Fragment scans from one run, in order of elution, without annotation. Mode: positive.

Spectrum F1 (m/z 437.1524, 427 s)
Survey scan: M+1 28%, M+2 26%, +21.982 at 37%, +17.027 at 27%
[48.0757,50%]
[70.0726,50%]
[76.0279,100%]
[84.0482,50%]
[102.0576,100%]
[115.0861,50%]
[123.0578,100%]
[129.1076,50%]
[130.0515,50%]
[146.0265,50%]
[162.0310,100%]
[170.0345,100%]
[175.0965,50%]
[179.0611,100%]
[180.1196,50%]
[181.0771,50%]
[185.0856,50%]
[188.0417,50%]
[198.1272,50%]
[205.0811,50%]
[208.0908,50%]
[210.0966,50%]
[227.1260,100%]
[233.0694,100%]
[241.0863,100%]
[245.0676,50%]
[275.9273,50%]
[291.0726,100%]

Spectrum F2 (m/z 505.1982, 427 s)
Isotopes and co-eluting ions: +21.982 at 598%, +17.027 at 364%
[69.0154,50%]
[86.0989,50%]
[97.0326,100%]
[118.0845,50%]
[127.0432,50%]
[129.1060,50%]
[136.0671,50%]
[186.0869,50%]
[204.0961,50%]
[213.1140,50%]
[244.1927,50%]
[263.0798,50%]
[268.0886,50%]
[283.0036,100%]
[289.1767,100%]
[301.1422,50%]
[302.1722,50%]
[309.1081,50%]
[318.0747,50%]
[326.0824,50%]
[326.9382,50%]
[346.0573,100%]
[355.1356,50%]
[358.0761,50%]
[384.0777,50%]
[385.0009,100%]
[391.8617,50%]
[394.3974,50%]

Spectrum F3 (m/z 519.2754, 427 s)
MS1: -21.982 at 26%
[62.9864,9%]
[67.0541,9%]
[133.0658,18%]
[138.0942,9%]
[163.0594,9%]
[168.1121,9%]
[183.9421,9%]
[195.0062,9%]
[212.0833,9%]
[243.8371,9%]
[260.1135,9%]
[286.1662,27%]
[302.8836,9%]
[314.1841,9%]
[344.1645,9%]
[347.0541,27%]
[348.0916,9%]
[371.1308,8%]
[373.1615,9%]
[404.1924,18%]
[412.8416,9%]
[421.0805,9%]
[425.7131,9%]
[501.1433,9%]
[501.2629,18%]
[505.2858,9%]
[511.0644,9%]
[519.2750,100%]

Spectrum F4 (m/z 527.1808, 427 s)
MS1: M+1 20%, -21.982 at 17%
[145.0449,1%]
[163.0684,2%]
[184.0698,1%]
[195.7920,1%]
[202.0154,1%]
[202.9073,1%]
[203.0254,1%]
[211.8644,1%]
[212.1038,1%]
[213.0915,4%]
[213.7546,1%]
[225.0783,1%]
[243.9578,1%]
[250.1027,1%]
[252.0847,1%]
[293.3043,1%]
[295.0953,1%]
[298.1208,1%]
[305.1355,1%]
[306.2338,1%]
[308.0688,1%]
[314.0471,1%]
[316.1377,1%]
[347.1038,2%]
[354.3468,2%]
[365.1259,2%]
[525.5096,2%]
[527.1830,100%]

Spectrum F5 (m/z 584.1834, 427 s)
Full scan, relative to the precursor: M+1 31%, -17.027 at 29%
[69.9456,5%]
[97.0312,33%]
[126.0725,5%]
[151.0898,10%]
[164.9817,5%]
[177.0003,10%]
[187.9126,5%]
[198.0442,10%]
[213.1325,5%]
[217.8672,5%]
[226.1211,5%]
[227.0731,5%]
[231.0484,5%]
[262.0641,5%]
[262.9362,5%]
[274.9897,5%]
[275.1855,5%]
[278.0863,5%]
[283.0059,5%]
[293.0060,5%]
[301.9768,5%]
[308.1107,10%]
[355.1700,10%]
[405.0292,20%]
[469.2502,10%]
[488.2528,10%]
[527.1766,25%]
[584.1788,100%]

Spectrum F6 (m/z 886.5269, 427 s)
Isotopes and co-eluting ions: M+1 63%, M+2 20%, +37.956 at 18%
[97.9707,6%]
[102.8727,6%]
[142.0695,6%]
[147.0063,6%]
[150.1342,6%]
[170.0601,6%]
[233.0394,6%]
[255.1396,6%]
[280.7196,6%]
[281.1625,6%]
[289.0286,6%]
[304.0979,6%]
[312.1423,6%]
[332.3783,12%]
[350.0793,6%]
[416.3757,6%]
[421.3055,6%]
[432.9815,6%]
[462.2652,6%]
[471.3592,6%]
[531.0493,6%]
[559.6024,6%]
[576.1933,6%]
[582.1154,6%]
[584.1890,19%]
[596.5157,6%]
[761.8002,12%]
[886.5369,100%]

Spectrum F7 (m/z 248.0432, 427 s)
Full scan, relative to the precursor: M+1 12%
[42.0397,5%]
[56.0493,5%]
[57.0597,5%]
[69.0353,5%]
[72.0820,100%]
[73.0325,5%]
[84.0470,11%]
[85.0342,5%]
[94.0682,5%]
[97.0313,16%]
[98.9874,11%]
[108.0522,5%]
[110.0629,5%]
[120.0351,5%]
[122.0668,5%]
[124.0937,5%]
[136.0655,54%]
[137.0723,28%]
[149.0634,5%]
[150.0638,11%]
[164.1291,5%]
[168.1213,5%]
[169.1341,5%]
[169.8477,5%]
[170.2050,5%]
[171.0660,5%]
[171.9882,5%]
[186.0027,5%]

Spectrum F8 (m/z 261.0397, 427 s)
[55.0563,25%]
[56.0524,50%]
[60.0479,25%]
[69.0400,25%]
[70.0679,25%]
[72.0820,75%]
[75.9128,25%]
[81.0301,25%]
[82.0326,50%]
[84.0818,100%]
[85.0290,25%]
[88.0437,25%]
[98.9860,75%]
[110.9789,25%]
[130.0948,25%]
[137.0674,25%]
[139.9851,25%]
[141.1097,50%]
[154.0234,50%]
[154.2031,25%]
[155.9812,75%]
[157.0819,25%]
[158.0275,25%]
[169.0501,25%]
[171.9845,25%]
[172.9571,25%]
[173.9993,50%]
[175.1264,25%]

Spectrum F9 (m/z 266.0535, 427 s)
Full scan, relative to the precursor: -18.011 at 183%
[63.9706,20%]
[70.0679,60%]
[78.9911,40%]
[84.0831,40%]
[86.0650,20%]
[87.0496,40%]
[92.0266,20%]
[96.0440,20%]
[98.0626,80%]
[101.0111,20%]
[110.0643,20%]
[112.0415,20%]
[116.0742,20%]
[122.0746,60%]
[123.0813,20%]
[126.0568,60%]
[128.0686,20%]
[134.0599,20%]
[136.0639,100%]
[140.0866,20%]
[145.0450,20%]
[158.0928,20%]
[159.0308,20%]
[175.8916,20%]
[177.0678,20%]
[185.0647,20%]
[187.0295,20%]
[204.1063,20%]

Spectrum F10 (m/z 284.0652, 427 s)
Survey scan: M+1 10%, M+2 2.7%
[53.0406,4%]
[55.0563,4%]
[70.0656,6%]
[80.0526,10%]
[81.0389,14%]
[84.0457,25%]
[96.0495,4%]
[98.0626,40%]
[98.9888,4%]
[108.0478,49%]
[109.0332,20%]
[110.0776,4%]
[121.0566,2%]
[122.0606,4%]
[122.9893,4%]
[124.0389,4%]
[126.0584,100%]
[127.0417,4%]
[131.8754,4%]
[136.0655,10%]
[138.0596,10%]
[141.0013,6%]
[144.0734,4%]
[150.0603,18%]
[168.0684,32%]
[199.9972,4%]
[206.0283,39%]
[230.0243,4%]

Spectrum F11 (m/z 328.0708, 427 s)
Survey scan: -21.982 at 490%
[57.0703,17%]
[70.0667,100%]
[72.0880,8%]
[84.0444,8%]
[97.0313,17%]
[98.9888,17%]
[107.0844,8%]
[108.0405,8%]
[110.0820,17%]
[120.0905,8%]
[121.0689,8%]
[126.0584,33%]
[128.0877,8%]
[132.0336,17%]
[136.0819,8%]
[138.0646,8%]
[148.0015,8%]
[152.0414,17%]
[156.0796,8%]
[163.0901,8%]
[195.1123,17%]
[206.0303,17%]
[211.1512,17%]
[231.1084,33%]
[253.0363,33%]
[254.1508,25%]
[292.1383,17%]
[310.0455,17%]

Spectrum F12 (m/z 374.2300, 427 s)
[46.0654,28%]
[70.0656,56%]
[75.0642,14%]
[84.0457,42%]
[110.0747,14%]
[113.0777,14%]
[115.0876,28%]
[123.0579,28%]
[124.9170,14%]
[127.0908,28%]
[129.1045,28%]
[133.0562,14%]
[136.0672,42%]
[140.0849,28%]
[155.0944,42%]
[181.1075,28%]
[197.1138,28%]
[209.1018,42%]
[212.1121,28%]
[213.0998,28%]
[225.1438,28%]
[245.1271,42%]
[272.1378,56%]
[287.1515,42%]
[312.1450,28%]
[317.1907,28%]
[329.1707,28%]
[374.2294,100%]

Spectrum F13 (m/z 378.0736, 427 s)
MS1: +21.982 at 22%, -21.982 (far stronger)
[70.0656,14%]
[80.0539,14%]
[98.0222,28%]
[112.0519,14%]
[127.0465,14%]
[127.9017,14%]
[135.0870,28%]
[138.0728,14%]
[145.9943,69%]
[147.1138,14%]
[151.0657,14%]
[152.0362,28%]
[156.0848,28%]
[166.0811,28%]
[167.0497,14%]
[168.0721,14%]
[176.0966,14%]
[179.1101,28%]
[184.0737,14%]
[185.0819,14%]
[195.0750,14%]
[199.0701,14%]
[204.2248,14%]
[221.0589,41%]
[231.0208,28%]
[249.0239,100%]
[296.0814,28%]
[315.0468,28%]

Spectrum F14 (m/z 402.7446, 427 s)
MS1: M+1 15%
[52.9393,25%]
[70.0632,25%]
[71.0655,25%]
[72.0808,100%]
[74.0654,25%]
[84.0483,25%]
[93.9837,25%]
[97.0313,75%]
[112.0816,25%]
[123.0595,50%]
[129.1109,75%]
[130.0468,25%]
[137.0180,25%]
[140.0799,50%]
[145.9960,25%]
[148.0631,25%]
[149.0686,25%]
[157.0819,25%]
[163.8879,25%]
[166.0159,25%]
[173.1383,25%]
[175.1133,25%]
[183.0741,25%]
[185.1086,25%]
[201.1376,25%]
[249.0172,50%]
[276.1633,75%]
[395.2046,50%]

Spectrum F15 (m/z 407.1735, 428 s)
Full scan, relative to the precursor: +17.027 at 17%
[70.0679,25%]
[72.0844,25%]
[97.0313,25%]
[102.0548,50%]
[108.0478,25%]
[110.0481,25%]
[123.0642,25%]
[126.0584,50%]
[129.0726,25%]
[130.0532,50%]
[132.0513,100%]
[136.0655,50%]
[138.0596,50%]
[149.0686,25%]
[150.0603,75%]
[164.8952,25%]
[168.0684,50%]
[173.1383,25%]
[195.1162,50%]
[196.0656,75%]
[210.0397,25%]
[213.1347,100%]
[216.9700,25%]
[217.2662,25%]
[230.2908,25%]
[232.0879,50%]
[276.1633,50%]
[310.1841,75%]

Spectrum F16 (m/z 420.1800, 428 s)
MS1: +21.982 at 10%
[71.0607,4%]
[72.0916,9%]
[84.0444,9%]
[86.1002,9%]
[89.1164,4%]
[97.0368,9%]
[104.1095,87%]
[113.0209,4%]
[116.0758,4%]
[116.8933,4%]
[124.9971,4%]
[126.0584,4%]
[129.1157,4%]
[149.0223,9%]
[156.9235,4%]
[163.7980,4%]
[184.0833,9%]
[193.1307,4%]
[196.0695,4%]
[199.0403,9%]
[200.0071,4%]
[203.0135,4%]
[209.0957,4%]
[210.1578,4%]
[210.8205,4%]
[227.0753,9%]
[229.1023,4%]
[258.1206,100%]

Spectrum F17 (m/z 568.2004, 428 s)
[47.9987,2%]
[136.0459,5%]
[149.0497,2%]
[161.1396,2%]
[177.0378,100%]
[178.1015,2%]
[181.0753,2%]
[184.0814,2%]
[193.0741,5%]
[211.0777,10%]
[231.0507,34%]
[235.0347,5%]
[243.0522,27%]
[245.0611,12%]
[271.0307,13%]
[275.0271,5%]
[288.0762,5%]
[289.0694,7%]
[306.0914,39%]
[311.1923,5%]
[318.0674,10%]
[340.0835,5%]
[346.0680,12%]
[403.0858,5%]
[421.1010,100%]
[475.1107,53%]
[532.1254,5%]
[550.1448,69%]

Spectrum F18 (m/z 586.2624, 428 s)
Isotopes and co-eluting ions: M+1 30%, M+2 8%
[177.0434,1%]
[180.0952,100%]
[421.1039,2%]
[550.1382,2%]
[568.2129,3%]

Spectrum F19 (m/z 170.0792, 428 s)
[42.0370,3%]
[44.0515,4%]
[56.0504,5%]
[57.0607,3%]
[67.0461,1%]
[68.0522,4%]
[70.0679,8%]
[72.0832,100%]
[80.0539,1%]
[81.0478,4%]
[82.0682,2%]
[83.0630,29%]
[93.0473,2%]
[95.0631,5%]
[96.0702,18%]
[97.0784,8%]
[107.0611,1%]
[109.0831,9%]
[124.0922,34%]
[125.0773,3%]

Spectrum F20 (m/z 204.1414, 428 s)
[42.0342,8%]
[43.0204,4%]
[44.0478,4%]
[56.0504,16%]
[60.0490,4%]
[67.0553,8%]
[68.0510,8%]
[69.0342,8%]
[70.0656,12%]
[72.0821,30%]
[79.0561,8%]
[80.0514,8%]
[81.0326,8%]
[83.0617,12%]
[84.0818,100%]
[85.0304,16%]
[96.0468,34%]
[97.0313,12%]
[98.0640,22%]
[99.0490,8%]
[112.1174,8%]
[114.0392,8%]
[124.0922,25%]
[126.0568,16%]
[131.0761,8%]
[138.0564,30%]
[140.9796,8%]
[144.0667,20%]

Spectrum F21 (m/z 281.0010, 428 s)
[56.0525,50%]
[57.0713,50%]
[60.0469,50%]
[70.0656,50%]
[72.0821,75%]
[81.0364,25%]
[84.0895,25%]
[88.0305,25%]
[96.0481,50%]
[97.0493,25%]
[98.0362,25%]
[103.0839,25%]
[107.0699,25%]
[112.0489,25%]
[118.9229,25%]
[127.0703,25%]
[129.1030,25%]
[132.0498,25%]
[133.9379,50%]
[136.0623,25%]
[138.0597,25%]
[144.0717,25%]
[146.9571,25%]
[147.9588,100%]
[149.0360,25%]
[150.0173,25%]
[179.9387,50%]
[193.9578,50%]

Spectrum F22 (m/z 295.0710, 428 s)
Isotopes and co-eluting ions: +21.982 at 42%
[57.0703,25%]
[74.0110,25%]
[85.0109,50%]
[86.9919,50%]
[88.0226,25%]
[98.0654,50%]
[101.0747,50%]
[102.0406,25%]
[114.0092,25%]
[128.0162,25%]
[136.0656,25%]
[138.0068,50%]
[140.0217,25%]
[144.0144,25%]
[156.0199,100%]
[156.9922,25%]
[162.0275,25%]
[174.0290,50%]
[175.0167,25%]
[181.9122,25%]
[185.0456,50%]
[186.0391,25%]
[188.0862,25%]
[190.0204,25%]
[192.0347,75%]
[214.0282,50%]
[241.0385,50%]
[259.0472,75%]

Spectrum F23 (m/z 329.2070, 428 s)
[60.0578,9%]
[70.0656,50%]
[98.9875,100%]
[112.0846,9%]
[114.1083,9%]
[116.0743,14%]
[120.0444,9%]
[127.0909,26%]
[130.0548,9%]
[138.0531,5%]
[140.0883,5%]
[148.0648,5%]
[149.0223,5%]
[150.1447,5%]
[153.0673,14%]
[155.0909,14%]
[158.0929,19%]
[172.1117,9%]
[175.1245,28%]
[197.1119,14%]
[212.1469,9%]
[215.1254,9%]
[244.1402,9%]
[255.1511,9%]
[269.1783,9%]
[287.1587,9%]
[304.1717,9%]
[329.2040,27%]

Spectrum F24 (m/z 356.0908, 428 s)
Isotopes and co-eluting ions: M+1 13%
[56.0525,7%]
[64.9274,7%]
[76.0415,100%]
[84.0457,71%]
[98.9847,7%]
[102.0619,7%]
[124.0108,74%]
[130.0516,75%]
[142.0546,7%]
[145.0653,7%]
[173.0995,10%]
[181.0338,68%]
[188.1074,7%]
[190.0263,13%]
[199.0800,7%]
[206.1090,7%]
[209.0287,31%]
[211.0716,7%]
[218.0188,13%]
[227.0394,75%]
[235.0477,13%]
[236.0355,16%]
[242.9384,7%]
[281.0520,27%]
[287.9094,10%]
[293.0567,13%]
[314.9147,10%]
[342.9301,10%]

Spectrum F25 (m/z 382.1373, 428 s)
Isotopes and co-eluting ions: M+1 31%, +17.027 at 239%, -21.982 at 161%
[46.0664,13%]
[48.0689,13%]
[71.0951,13%]
[76.0427,26%]
[78.9861,13%]
[83.0438,13%]
[84.0470,26%]
[102.9569,13%]
[110.0776,26%]
[123.0564,13%]
[124.0092,39%]
[130.0468,26%]
[136.0672,26%]
[138.0613,26%]
[154.0914,26%]
[170.0548,39%]
[181.0281,39%]
[182.0866,52%]
[190.0243,26%]
[205.0692,26%]
[209.0266,26%]
[220.9671,26%]
[233.0546,26%]
[239.0614,26%]
[249.0949,26%]
[253.0900,26%]
[267.1072,100%]
[285.1000,26%]

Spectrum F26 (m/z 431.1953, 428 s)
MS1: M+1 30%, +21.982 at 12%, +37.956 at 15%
[70.0644,97%]
[71.0880,14%]
[81.0326,14%]
[84.0419,28%]
[85.9178,14%]
[129.1157,14%]
[148.0683,28%]
[155.0874,100%]
[159.0751,28%]
[174.2126,14%]
[182.0810,14%]
[186.0123,14%]
[186.1273,28%]
[187.0834,42%]
[194.1125,14%]
[204.1023,14%]
[215.1192,14%]
[239.9902,14%]
[241.0800,14%]
[245.1140,14%]
[256.1533,14%]
[259.0970,56%]
[262.1508,14%]
[267.1462,28%]
[284.1421,56%]
[292.0904,28%]
[344.1752,28%]
[413.2419,28%]

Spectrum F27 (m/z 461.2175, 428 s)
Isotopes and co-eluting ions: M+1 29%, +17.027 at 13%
[70.0714,22%]
[84.0470,22%]
[97.9708,11%]
[156.0761,22%]
[158.1052,11%]
[171.0881,11%]
[172.0675,11%]
[175.1264,64%]
[177.0304,11%]
[185.0953,11%]
[199.1137,11%]
[203.1237,11%]
[211.9832,11%]
[213.0999,11%]
[217.0943,11%]
[218.1599,11%]
[227.1178,11%]
[229.0832,11%]
[231.1063,11%]
[244.0941,11%]
[245.0876,11%]
[253.9358,11%]
[273.1379,22%]
[290.1624,22%]
[291.1784,22%]
[304.1742,44%]
[420.5043,22%]
[461.2177,100%]

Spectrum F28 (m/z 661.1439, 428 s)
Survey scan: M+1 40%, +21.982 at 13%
[74.0570,12%]
[86.0950,12%]
[96.0509,12%]
[97.0313,12%]
[123.0595,100%]
[136.0639,46%]
[182.0203,12%]
[191.0739,12%]
[193.0898,12%]
[208.0707,12%]
[219.0867,12%]
[223.0863,12%]
[245.1272,12%]
[247.1070,58%]
[255.1331,12%]
[287.1015,12%]
[304.1545,12%]
[340.0266,12%]
[343.1201,35%]
[348.0762,58%]
[348.8370,12%]
[367.2804,12%]
[369.0764,12%]
[380.9666,12%]
[415.0437,76%]
[425.0613,35%]
[428.0277,12%]
[429.1798,12%]

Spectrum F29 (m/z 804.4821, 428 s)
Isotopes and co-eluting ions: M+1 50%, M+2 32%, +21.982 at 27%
[44.9383,6%]
[106.1398,6%]
[110.1115,6%]
[121.1478,6%]
[123.0439,6%]
[131.1614,13%]
[144.9536,6%]
[154.9754,6%]
[198.1373,6%]
[215.1028,6%]
[247.1093,6%]
[281.2971,6%]
[348.0788,6%]
[373.8571,6%]
[398.3961,6%]
[404.0600,6%]
[415.0637,6%]
[454.1313,6%]
[458.8244,6%]
[493.5716,6%]
[523.4341,6%]
[527.1673,6%]
[529.3250,6%]
[545.9928,6%]
[586.8215,6%]
[661.3701,19%]
[787.4433,13%]
[804.4725,100%]

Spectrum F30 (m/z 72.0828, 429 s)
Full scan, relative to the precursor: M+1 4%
[42.0370,100%]
[43.9704,21%]
[45.0128,25%]
[46.0292,21%]
[46.9481,21%]
[48.6857,25%]
[48.9941,21%]
[54.0092,21%]
[55.0584,21%]
[56.0546,25%]
[56.4910,21%]
[57.0629,21%]
[57.5746,21%]
[57.8715,21%]
[58.1712,21%]
[61.4908,21%]
[62.0630,21%]
[62.6378,21%]
[62.7858,21%]
[63.1963,21%]
[63.3237,21%]
[63.6899,21%]
[64.0505,21%]
[64.2305,21%]
[64.4718,21%]
[66.4216,21%]
[67.8714,25%]
[72.0856,50%]

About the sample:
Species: Homo sapiens
MS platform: ABI Sciex 6600 TripleTOF
Run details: strain: MCF-7; material: breast cancer cells; genotype: YEATS6 knockdown; sample source: MCF-7 cell; chromatography: Reversed phase; ACQUITY UPLC BEH Amide (100 x 2.1mm,1.7um)
Dataset: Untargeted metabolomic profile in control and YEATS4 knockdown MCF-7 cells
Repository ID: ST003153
